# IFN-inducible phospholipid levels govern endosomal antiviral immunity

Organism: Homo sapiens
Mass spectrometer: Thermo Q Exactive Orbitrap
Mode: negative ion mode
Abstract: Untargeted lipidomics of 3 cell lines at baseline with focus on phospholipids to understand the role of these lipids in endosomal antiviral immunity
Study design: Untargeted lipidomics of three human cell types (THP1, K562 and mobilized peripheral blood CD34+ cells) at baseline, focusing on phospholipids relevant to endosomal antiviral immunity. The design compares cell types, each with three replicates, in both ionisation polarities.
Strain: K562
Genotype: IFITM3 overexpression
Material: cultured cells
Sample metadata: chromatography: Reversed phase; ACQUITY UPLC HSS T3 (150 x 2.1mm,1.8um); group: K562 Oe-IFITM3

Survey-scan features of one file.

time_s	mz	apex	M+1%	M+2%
384	593.163	3.5e4	39	-
384	485.284	5.9e3	-	-
384	522.286	5.8e3	-	-
384	255.089	5.5e3	-	-
384	784.515	4.5e3	-	-
384	817.619	4.4e3	-	-
384	211.098	4.1e3	-	-
384	384.145	4.0e3	-	-
384	526.280	4.8e3	-	-
384	331.001	3.9e3	-	-
384	170.118	3.8e3	-	-
384	297.145	3.8e3	-	-
385	311.189	4.0e3	-	-
386	455.271	1.2e4	-	-
386	239.914	4.3e3	-	-
386	860.641	3.9e3	-	-
386	204.114	5.2e3	-	-
386	220.914	3.7e3	-	-
387	210.932	4.7e3	-	-
387	312.256	4.7e3	-	-
387	150.889	4.0e3	-	-
388	810.531	5.1e3	-	-
388	170.082	4.1e3	-	-
388	499.297	6.0e3	-	-
388	358.100	4.9e3	-	-
388	205.110	4.4e3	-	-
388	195.103	4.2e3	-	-
388	339.328	3.9e3	-	-
389	150.067	2.0e4	-	-
389	303.201	8.8e3	-	-
389	409.247	7.2e3	-	-
389	192.114	5.9e3	-	-
389	237.150	5.5e3	-	-
389	265.218	4.4e3	-	-
389	234.982	4.4e3	-	-
389	172.098	4.3e3	-	-
389	243.125	4.2e3	-	-
389	181.087	4.0e3	-	-
389	806.592	4.0e3	-	-
389	257.213	4.0e3	-	-
390	255.223	4.6e3	-	-
391	450.265	6.6e3	-	-
391	253.146	5.1e3	-	-
391	802.600	4.3e3	-	-
391	153.055	3.9e3	-	-
391	214.153	4.2e3	-	-
391	367.360	3.8e3	-	-
392	311.151	5.3e3	-	-
392	358.997	3.8e3	-	-
392	291.009	6.1e3	-	-
392	1380.997	5.2e3	-	-
393	422.185	6.6e3	-	-
393	471.269	6.1e3	-	-
393	784.517	4.4e3	-	-
393	216.125	4.2e3	-	-
393	293.250	5.1e3	-	-
393	232.966	4.5e3	-	-
394	325.175	4.6e3	-	-
394	221.155	1.0e4	-	-
394	264.198	6.5e3	-	-
394	415.272	4.9e3	-	-
394	473.172	3.7e3	-	-
395	597.308	9.4e3	-	-
395	313.080	9.0e3	-	-
395	538.317	5.7e3	-	-
395	223.020	5.4e3	-	-
395	813.551	4.9e3	-	-
396	552.333	8.3e3	-	-
396	223.029	7.0e3	-	-
396	1281.002	3.8e3	-	-
396	209.155	3.7e3	-	-
397	461.154	7.0e3	-	-
397	221.082	4.9e3	-	-
397	419.321	4.9e3	-	-
397	452.956	4.2e3	-	-
398	297.208	6.0e3	-	-
398	305.024	5.8e3	-	-
398	299.160	5.4e3	-	-
398	150.889	4.9e3	-	-
398	506.150	4.6e3	-	-
398	776.585	4.6e3	-	-
398	210.849	4.5e3	-	-
398	227.042	4.1e3	-	-
398	255.089	4.0e3	-	-
398	197.082	4.0e3	-	-
398	210.067	3.7e3	-	-
398	234.873	8.8e3	-	-
398	742.542	5.1e3	-	-
398	295.265	4.7e3	-	-
398	311.189	4.7e3	-	-
398	343.204	4.6e3	-	-
398	216.881	4.4e3	-	-
399	506.182	6.9e3	-	-
399	258.902	6.6e3	-	-
399	497.190	6.0e3	-	-
399	236.871	5.7e3	-	-
399	244.898	5.1e3	-	-
399	295.139	5.0e3	-	-
399	191.984	4.5e3	-	-
399	217.076	4.4e3	-	-
